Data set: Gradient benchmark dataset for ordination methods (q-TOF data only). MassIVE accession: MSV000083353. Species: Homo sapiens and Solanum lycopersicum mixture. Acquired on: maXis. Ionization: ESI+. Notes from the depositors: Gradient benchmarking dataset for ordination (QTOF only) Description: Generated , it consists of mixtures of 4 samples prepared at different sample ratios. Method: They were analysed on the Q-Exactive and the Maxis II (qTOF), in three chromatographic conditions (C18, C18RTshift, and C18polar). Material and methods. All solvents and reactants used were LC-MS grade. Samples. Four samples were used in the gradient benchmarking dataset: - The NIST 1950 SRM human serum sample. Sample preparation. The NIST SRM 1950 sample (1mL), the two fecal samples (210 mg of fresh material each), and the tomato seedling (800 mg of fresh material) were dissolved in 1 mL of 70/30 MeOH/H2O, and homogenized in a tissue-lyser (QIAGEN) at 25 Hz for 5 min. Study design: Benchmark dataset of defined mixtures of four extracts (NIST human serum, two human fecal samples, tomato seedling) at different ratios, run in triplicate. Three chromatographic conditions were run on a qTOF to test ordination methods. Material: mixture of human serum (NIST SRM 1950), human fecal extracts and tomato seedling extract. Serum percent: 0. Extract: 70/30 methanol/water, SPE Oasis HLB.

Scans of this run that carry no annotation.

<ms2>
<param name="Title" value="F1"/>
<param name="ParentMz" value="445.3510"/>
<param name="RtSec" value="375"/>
<masses>151.0745 191.1066 152.0797 429.3876 149.0992 189.1292 196.0585 430.3878 192.1086 178.0539 177.0916 95.0831 229.0905 123.1163 150.1012 215.1774 139.0758 165.0944 135.0805 177.1669 137.1006 278.2672 176.0878 225.0428 203.1006 219.1363 243.1426 384.3293 109.1045 93.0696 409.3090 429.2935 173.0972 204.1197 139.0380 203.0819</masses>
<heights>100 47 17 15 13 10 9 7 6 6 6 5 5 5 5 5 5 4 4 4 4 4 4 3 3 3 3 3 3 3 3 3 3 3 3 3</heights>
</ms2>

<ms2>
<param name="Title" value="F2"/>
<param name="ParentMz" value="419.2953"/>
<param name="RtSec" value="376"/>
<masses>417.2597 357.2380 137.0599 177.0935 317.2467 359.2420 369.1981 321.1389 255.2128 165.0894 351.1949 221.0549 213.1625 215.1707 175.1522 187.1519 358.2125 216.1868 167.0399 360.2463 190.1739 318.2347 130.0668 258.2007 155.0695 183.1067 152.0327 104.1037 161.1375 121.1010 121.0768 337.2054 291.1981 149.0960 315.2339 369.1651</masses>
<heights>100 57 41 35 35 25 21 18 17 17 16 15 14 14 14 14 13 13 12 12 12 12 11 11 11 10 10 10 10 9 9 9 9 9 9 9</heights>
</ms2>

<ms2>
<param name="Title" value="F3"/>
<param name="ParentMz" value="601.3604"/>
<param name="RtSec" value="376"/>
<masses>341.3047 342.3093 155.0102 335.0747 261.0398 343.3104 267.2691 98.9838 412.3267 173.0201 109.1007 542.4088</masses>
<heights>100 28 18 8 6 5 4 3 2 2 2 2</heights>
</ms2>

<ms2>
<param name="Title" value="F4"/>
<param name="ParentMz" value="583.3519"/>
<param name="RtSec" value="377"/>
<masses>155.0106 341.3035 98.9839 558.0106 184.0745 342.2963 165.0903 421.2659 267.2701 138.1402 243.1761 369.1951 286.3078 559.0198 581.2619 581.3451 579.3145 130.0612 120.0788 282.1971 381.3211</masses>
<heights>100 24 18 14 12 12 9 8 7 7 7 7 7 6 6 6 6 6 6 5 5</heights>
</ms2>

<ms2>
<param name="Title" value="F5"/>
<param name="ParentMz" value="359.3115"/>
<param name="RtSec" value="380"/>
<masses>135.1166 149.1327 107.0845 109.1010 121.1000 95.0846 163.1487 147.1166 195.1389 133.1015 161.1318 189.1641 203.1783 177.1643 181.1226 119.0844 323.2730 175.1503 167.1061 149.0945 159.1172 217.1984 187.1482 249.1863 93.0693 213.1631 163.1122 263.1992 123.1160 235.1652 135.0781 221.1534 209.1539 150.1370 191.1427 131.0841</masses>
<heights>100 84 71 53 51 44 39 33 33 30 26 26 25 21 21 20 19 18 18 18 16 16 15 15 14 13 12 12 12 11 11 11 11 11 10 10</heights>
</ms2>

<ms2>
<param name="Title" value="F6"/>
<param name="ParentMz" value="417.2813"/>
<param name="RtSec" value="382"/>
<masses>315.2291 177.0914 137.0595 357.2403 370.3096 339.2293 191.1058 147.1169 135.1155 316.2393 163.0761 161.1328 149.1344 178.0894 109.1019 341.2776 253.1961 175.1449 340.2316 215.1807 163.1519 121.1017 123.1164 119.0838 415.2437 173.1325 151.0786 105.0715 271.2082 150.0940 358.2425 371.3146 187.1496 323.2764 241.1946 383.3347</masses>
<heights>100 92 83 65 52 44 33 28 26 22 22 17 17 15 14 13 13 13 12 12 12 12 12 11 11 11 11 10 10 10 10 9 9 9 9 9</heights>
</ms2>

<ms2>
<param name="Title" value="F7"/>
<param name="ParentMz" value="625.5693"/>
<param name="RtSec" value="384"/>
<masses>622.0297 623.0315 624.0331 540.0076 541.0093 477.9917 393.9725 475.9957 558.0176 455.9889 415.9712 478.9940 413.9781 559.0211 295.2624 351.9611 331.9519 289.9456 542.0146</masses>
<heights>100 99 18 16 12 8 6 6 5 5 4 4 4 4 3 3 3 2 2</heights>
</ms2>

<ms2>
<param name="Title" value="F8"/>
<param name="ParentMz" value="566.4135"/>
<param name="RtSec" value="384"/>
<masses>165.0914 427.3601 166.0946 205.1219 428.3599 191.1046 177.0909 151.0755 146.0606 137.0962</masses>
<heights>100 13 10 6 3 3 3 3 2 2</heights>
</ms2>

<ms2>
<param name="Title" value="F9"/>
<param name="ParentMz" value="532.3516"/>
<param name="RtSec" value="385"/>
<masses>372.2534 354.2420 373.2583 242.1176 355.2467 260.1287 166.0497 216.1386 136.0378 192.0666 326.2435 276.1566 264.0850 243.1235 261.1352 174.0565 107.0800 135.1172 121.1008 477.2304 105.0686 147.1125 232.1364 148.0382 336.2397 95.0842</masses>
<heights>100 35 21 19 9 7 7 5 4 4 4 4 3 3 3 3 3 3 3 2 2 2 2 2 2 2</heights>
</ms2>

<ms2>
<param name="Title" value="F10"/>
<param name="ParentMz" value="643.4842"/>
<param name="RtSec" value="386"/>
<masses>317.2090 318.2107 349.2337 319.2191</masses>
<heights>100 21 11 3</heights>
</ms2>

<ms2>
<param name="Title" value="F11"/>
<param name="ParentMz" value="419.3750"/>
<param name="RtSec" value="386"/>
<masses>417.2627 370.3105 383.3323 159.1163 147.1184 357.2405 133.1013 109.1006 241.1961 145.1008 149.1305 339.2281 315.2295 255.2080 135.1158 187.1470 161.1329 213.1638 177.0931 93.0692 107.0842 137.0597 227.1798 371.3124 156.0738 173.1322 337.2028 185.1357 201.1617 171.1173 165.1278 199.1472 122.0624 239.1801 110.0718 401.3476</masses>
<heights>100 57 31 30 28 25 22 22 20 19 18 18 17 16 15 15 15 15 14 14 14 14 13 13 13 13 12 12 11 11 11 10 10 9 9 9</heights>
</ms2>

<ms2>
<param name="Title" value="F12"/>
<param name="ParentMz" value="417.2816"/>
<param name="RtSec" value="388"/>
<masses>357.2384 383.3266 137.0593 177.0902 159.1173 199.1487 161.1324 147.1161 109.1009 133.0993 370.3149 213.1655 255.2126 95.0852 187.1479 253.1947 145.1001 105.0693 135.1171 215.1802 315.2291 365.3196 201.1635 171.1132 173.1286 107.0856 241.1954 157.1007 271.2067 119.0848 191.1072 163.0766 339.2278 165.1250 93.0692 281.2253</masses>
<heights>100 67 66 62 57 51 47 44 43 43 42 42 41 40 39 36 35 34 34 33 33 32 31 29 28 27 27 26 25 24 24 23 23 22 22 21</heights>
</ms2>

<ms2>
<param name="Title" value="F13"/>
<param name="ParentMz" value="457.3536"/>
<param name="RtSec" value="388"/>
<masses>165.0919 144.0793 147.1158 149.0950 135.1174 119.0863 455.3821 439.3583 203.1835 421.2869 383.3243 163.1485 175.1446 83.0867 321.2713 149.1318 354.3063 105.0685 272.2066 455.2981 189.1126 447.2240 213.0955 307.1350 137.0615 282.1609 285.2241 348.0053 160.1207 143.0903 168.0767 251.1811 339.2757</masses>
<heights>100 92 62 59 55 55 35 34 32 28 25 25 24 24 24 20 20 18 18 17 17 17 17 17 17 17 17 17 16 16 16 16 16</heights>
</ms2>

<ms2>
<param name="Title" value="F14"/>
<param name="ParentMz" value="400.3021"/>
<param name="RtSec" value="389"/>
<masses>137.0586 177.0899 123.0436 191.1076 151.0760 163.0764 109.0994 149.0578 138.0646 131.0492 147.1161 205.1234 145.0995 159.1214 119.0848 95.0845 149.0970 147.0446 373.9662 145.0618 189.0922 115.9647 143.0866 213.1624 176.0718 365.3158 313.9468 171.1180 133.0607 164.0777 177.1650 327.1968 121.0644 124.0448 123.0816 189.1236</masses>
<heights>100 76 55 50 37 31 28 26 19 19 19 16 16 14 13 13 13 13 13 12 12 12 12 11 11 11 10 10 10 9 9 9 9 9 9 9</heights>
</ms2>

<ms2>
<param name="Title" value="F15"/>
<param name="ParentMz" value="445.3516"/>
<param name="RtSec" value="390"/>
<masses>151.0742 149.0948 165.0911 191.1044 152.0803 203.1062 109.1012 205.1241 135.1172 175.1189 429.3932 133.1055 149.0632 189.1277 145.0502 150.1006 427.3183 166.0876 368.3483 165.0497 176.1565 161.1313 134.1024 189.1016 106.9979 221.1607 351.1903 159.1199 411.3248 112.1122 180.0847 201.1135 111.0801</masses>
<heights>100 48 26 12 7 7 6 6 6 5 5 5 4 4 4 4 4 3 3 3 3 3 3 3 3 3 3 3 3 3 3 3 3</heights>
</ms2>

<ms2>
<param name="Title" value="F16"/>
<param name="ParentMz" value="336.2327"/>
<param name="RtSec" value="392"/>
<masses>136.0390 108.0420 154.0526 318.2072 164.0345 137.0421 110.0600 109.0963 319.2297 183.1716 190.0533 292.2260 81.0648 248.9542 138.0507 296.0472</masses>
<heights>100 29 16 13 11 11 10 9 7 7 5 5 4 4 4 4</heights>
</ms2>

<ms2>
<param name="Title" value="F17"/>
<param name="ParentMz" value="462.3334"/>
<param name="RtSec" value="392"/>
<masses>338.1861 198.1289 270.1221 211.1370 406.2477 266.1909 149.0940 165.0907 264.1757 334.2534 279.1995 278.1898 282.1245 339.1887 210.1254 271.1266 199.1312 171.0928 130.0629 407.2411 222.1296 166.0954 267.1910 147.1174 196.1131 151.0768 212.1398 189.1246 150.0984 265.1789 337.1733 195.1106 191.1089 258.1212 177.0890 223.1334</masses>
<heights>100 89 53 46 46 40 35 32 32 30 27 27 24 18 17 15 15 12 12 12 11 10 9 9 8 8 7 7 7 7 7 7 7 6 6 6</heights>
</ms2>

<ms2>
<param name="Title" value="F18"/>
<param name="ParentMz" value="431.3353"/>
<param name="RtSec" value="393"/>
<masses>269.1905 287.2020 251.1800 139.0757 145.1011 271.2064 161.1316 252.1840 157.1003 147.1163 121.0676 241.1957 155.0859 121.1007 149.1330 253.1918 195.1188 255.2139 173.0926 171.1178 199.1519 289.2188 225.1590 183.1202 107.0863 288.2061 165.0936 133.1004 159.1213 201.1664 175.1140 131.0858 185.1352 123.1185 270.1938 135.0803</masses>
<heights>100 87 87 69 31 29 28 27 27 24 22 20 19 19 17 16 15 15 15 14 13 13 13 12 12 11 11 11 11 11 10 10 10 9 9 9</heights>
</ms2>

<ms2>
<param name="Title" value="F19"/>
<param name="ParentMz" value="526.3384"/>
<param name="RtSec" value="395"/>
<masses>341.3048 342.3091 155.0097 354.3017 173.0207 98.9834 267.2684 106.0497 308.2935 355.3050 88.0377 421.2672 343.3082</masses>
<heights>100 20 13 11 11 5 5 3 3 3 3 3 2</heights>
</ms2>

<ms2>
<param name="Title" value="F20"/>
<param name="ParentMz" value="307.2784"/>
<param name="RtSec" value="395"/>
<masses>149.0955 109.1006 95.0858 107.0862 123.1157 121.1010 137.1296 159.1175 163.1473 119.0836 150.0997 93.0720 145.1008 105.0698 151.1469 201.1636 161.1289 135.1145 149.1285 175.1499 215.1738 177.1652 117.0703 122.1056 91.0564 151.1128 108.0853 127.0784 111.1147 136.1205 181.1234 150.1319 133.1000 219.1699 191.1395 193.1570</masses>
<heights>100 32 29 14 12 12 10 9 9 9 8 7 7 7 7 6 6 6 6 5 5 4 4 4 4 4 4 4 4 3 3 3 3 3 3 3</heights>
</ms2>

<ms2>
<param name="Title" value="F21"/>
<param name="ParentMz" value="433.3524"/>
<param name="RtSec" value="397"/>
<masses>273.2210 161.1323 255.2114 274.2248 370.3465 414.3376 415.3248 147.1164 159.1182 148.1134 256.2169 192.1009 162.1354 173.1317 136.1126 368.3342 431.3597 302.2825 371.3560 134.0964 135.1150 271.2086 416.3197 163.1107 113.0585 145.1004 105.0696 180.1028 304.2979 133.1025 387.3749 199.1449 357.2767 84.0812 388.3809 253.1905</masses>
<heights>100 54 45 23 16 13 11 10 9 9 8 7 7 6 6 6 5 5 5 5 5 5 4 4 4 4 4 4 3 3 3 3 3 3 3 2</heights>
</ms2>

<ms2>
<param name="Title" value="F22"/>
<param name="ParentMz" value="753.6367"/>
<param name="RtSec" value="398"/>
<masses>359.2948 360.2985 341.2838 195.1378 323.2742 149.1320 249.1855 163.1481 263.2011 177.1639 135.1162 209.1541 235.1696 223.1698 342.2886 245.2272 181.1221 217.1959 203.1784 324.2767 205.1583 277.2161 191.1791 361.3014 231.2114 189.1640 205.1948 151.1110 121.1002 237.1848 169.1220 109.1004 95.0850 219.1744 303.2331</masses>
<heights>100 27 17 13 12 11 10 9 8 8 7 7 5 5 5 5 4 4 4 4 4 4 4 3 3 3 3 3 3 3 3 3 2 2 2</heights>
</ms2>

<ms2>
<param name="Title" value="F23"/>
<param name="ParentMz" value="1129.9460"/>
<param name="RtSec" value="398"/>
<masses>359.2948 360.2982 341.2844 323.2735 195.1382 342.2876 361.3015 263.2009 249.1855 209.1539 245.2267 223.1699 177.1636 149.1320 169.1229 163.1481</masses>
<heights>100 25 14 5 4 3 3 3 3 3 3 3 3 2 2 2</heights>
</ms2>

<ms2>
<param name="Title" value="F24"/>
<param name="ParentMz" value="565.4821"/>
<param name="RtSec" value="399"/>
<masses>359.2947 195.1384 149.1328 360.2972 323.2734 135.1166 249.1842 163.1476 341.2852 263.2008 177.1651 181.1220 189.1637 209.1552 121.0998 109.1010 217.1950 203.1785 191.1794 235.1687 245.2274 324.2764 223.1690 107.0856 205.1585 277.2135 219.1750 151.1127 167.1053 191.1449 196.1405 342.2894 165.0906 177.1257 95.0854 221.1565</masses>
<heights>100 23 22 22 20 19 17 17 16 14 13 10 10 10 9 8 7 7 7 7 6 6 5 5 5 5 5 4 4 4 4 4 4 4 4 4</heights>
</ms2>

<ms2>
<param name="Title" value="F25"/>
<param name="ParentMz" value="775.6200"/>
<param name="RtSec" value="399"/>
<masses>399.2871 400.2900 359.2947 433.2641 360.2989 401.2937 385.3458 415.2526 755.5304</masses>
<heights>100 32 11 4 4 4 3 3 2</heights>
</ms2>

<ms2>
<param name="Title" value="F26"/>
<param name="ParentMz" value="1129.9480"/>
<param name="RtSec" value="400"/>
<masses>359.2949 360.2981 341.2842 323.2738 195.1381 342.2877 249.1855 263.2015 149.1322 209.1541 361.3015 245.2267 163.1479 223.1695 177.1639 169.1222 191.1796 237.1857</masses>
<heights>100 26 16 5 4 4 3 3 3 3 3 3 3 3 3 2 2 2</heights>
</ms2>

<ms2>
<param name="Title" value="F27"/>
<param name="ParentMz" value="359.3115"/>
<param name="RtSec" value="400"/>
<masses>135.1165 149.1319 121.1007 107.0847 109.1003 95.0846 163.1477 147.1163 133.1013 93.0694 161.1322 195.1385 177.1278 189.1637 119.0847 175.1483 203.1801 177.1635 249.1849 187.1480 123.1148 159.1163 263.2008 181.1232 105.0686 323.2725 151.1115 149.0961 163.1122 173.1336 217.1965 91.0535 145.1009 167.1078 201.1649 150.1350</masses>
<heights>100 77 72 60 53 45 37 27 27 24 23 23 20 20 19 18 15 15 14 14 13 12 12 11 11 11 11 11 11 10 10 9 9 9 9 8</heights>
</ms2>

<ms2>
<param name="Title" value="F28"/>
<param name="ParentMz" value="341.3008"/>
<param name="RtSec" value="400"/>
<masses>323.2730 159.1167 213.1640 145.1021 227.1801 135.1169 107.0844 133.1013 131.0868 215.1811 119.0860 109.1021 241.1957 187.1480 229.1940 147.1173 121.1001 171.1174 324.2756 105.0708 161.1317 199.1473 189.1652 157.1017 93.0708 185.1331 173.1326 255.2132 95.0829 175.1494 163.1512 281.2248 200.1524 149.1293 123.1161 253.1945</masses>
<heights>100 59 51 47 39 39 36 35 34 31 31 30 29 27 26 24 23 23 22 21 20 19 19 18 17 16 15 14 13 13 12 12 12 11 11 11</heights>
</ms2>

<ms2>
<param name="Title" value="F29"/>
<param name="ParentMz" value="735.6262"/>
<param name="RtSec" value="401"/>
<masses>359.2946 323.2741 149.1324 360.2967 195.1381 341.2799 109.1018 163.1518 263.1984 249.1856 135.1139 187.1475 209.1565 191.1799 177.1640 342.2873 181.1218 205.1548 324.2804 245.2256 201.1617 217.1974 95.0860 136.1188 277.2052 303.2296 169.1238 371.2953 219.1759 196.1385 203.1848 241.2014 177.1237 163.1293 189.1597 173.1335</masses>
<heights>100 24 20 20 18 16 15 11 11 10 9 9 7 7 7 6 6 5 5 5 5 5 4 4 4 4 4 4 4 4 4 4 4 4 4 3</heights>
</ms2>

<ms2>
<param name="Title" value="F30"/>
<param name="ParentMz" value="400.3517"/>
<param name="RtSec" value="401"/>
<masses>135.1170 121.1005 149.1332 107.0844 163.1482 189.1642 323.2749 109.1004 359.2932 95.0851 175.1482 161.1340 133.1012 213.1638 147.1164 341.2815 195.1386 187.1458 93.0676 177.1270 159.1159 217.1975 249.1839 149.0973 177.1628 123.1177 203.1809 215.1814 229.1960 235.1687 263.2034 85.0246 145.0996 227.1795 173.1293 119.0850</masses>
<heights>100 72 70 69 69 63 52 49 46 42 36 35 32 30 30 29 29 26 26 25 25 24 23 23 23 23 21 20 20 20 19 18 18 18 17 17</heights>
</ms2>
